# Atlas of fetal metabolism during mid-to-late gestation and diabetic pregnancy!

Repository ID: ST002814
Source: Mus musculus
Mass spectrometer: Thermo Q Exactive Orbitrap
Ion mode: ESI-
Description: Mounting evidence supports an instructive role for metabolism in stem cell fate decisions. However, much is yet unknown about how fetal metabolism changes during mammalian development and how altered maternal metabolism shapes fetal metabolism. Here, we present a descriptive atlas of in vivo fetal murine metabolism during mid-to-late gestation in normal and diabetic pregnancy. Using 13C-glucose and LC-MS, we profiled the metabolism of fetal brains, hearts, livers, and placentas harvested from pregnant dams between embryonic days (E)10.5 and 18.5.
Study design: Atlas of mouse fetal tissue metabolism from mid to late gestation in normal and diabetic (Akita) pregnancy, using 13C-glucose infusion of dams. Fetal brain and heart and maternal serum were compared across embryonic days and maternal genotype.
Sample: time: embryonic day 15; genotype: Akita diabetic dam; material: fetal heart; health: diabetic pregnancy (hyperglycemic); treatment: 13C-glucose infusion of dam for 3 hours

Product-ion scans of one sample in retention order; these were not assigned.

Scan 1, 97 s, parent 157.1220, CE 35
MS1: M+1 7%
strong (>30%): 157.1220
weak (<5%): 113.0593

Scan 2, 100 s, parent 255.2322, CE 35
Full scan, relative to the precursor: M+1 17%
strong (>30%): 255.2320
weak (<5%): 255.1214 255.2761 255.2863

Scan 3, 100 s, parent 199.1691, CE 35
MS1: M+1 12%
strong (>30%): 199.1691
medium (5-30%): 128.9953
weak (<5%): 58.9924 68.9943 127.1108 146.9863 155.1431

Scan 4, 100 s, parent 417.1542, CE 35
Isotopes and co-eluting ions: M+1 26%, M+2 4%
strong (>30%): 135.0436

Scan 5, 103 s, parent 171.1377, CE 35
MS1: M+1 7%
strong (>30%): 171.1376
weak (<5%): 96.9587 127.0751 127.1118 143.1256

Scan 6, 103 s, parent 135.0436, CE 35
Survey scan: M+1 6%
strong (>30%): 135.0436
medium (5-30%): 91.0537
weak (<5%): 61.9590 93.0324 108.0200

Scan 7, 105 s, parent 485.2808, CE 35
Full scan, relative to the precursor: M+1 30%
strong (>30%): 485.2807
weak (<5%): 53.9184 53.9214

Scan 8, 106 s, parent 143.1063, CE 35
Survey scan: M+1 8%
strong (>30%): 143.1062
weak (<5%): 143.0601 143.1299 143.1470 143.1582

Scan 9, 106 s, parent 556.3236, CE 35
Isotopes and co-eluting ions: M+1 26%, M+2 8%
strong (>30%): 78.9575 152.9944 255.2319
medium (5-30%): 96.9680 111.9552 124.9993 180.0178 409.2346
weak (<5%): 110.9839 151.0150 163.0151 179.0101 435.2491 464.2753

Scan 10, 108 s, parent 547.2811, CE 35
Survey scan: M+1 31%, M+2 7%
strong (>30%): 485.2808
weak (<5%): 53.9214

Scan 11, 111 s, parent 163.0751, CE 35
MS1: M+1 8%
strong (>30%): 117.0695 163.0750
medium (5-30%): 108.0201
weak (<5%): 93.0328

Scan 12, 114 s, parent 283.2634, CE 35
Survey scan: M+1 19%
strong (>30%): 283.2634
weak (<5%): 283.1416 283.1983
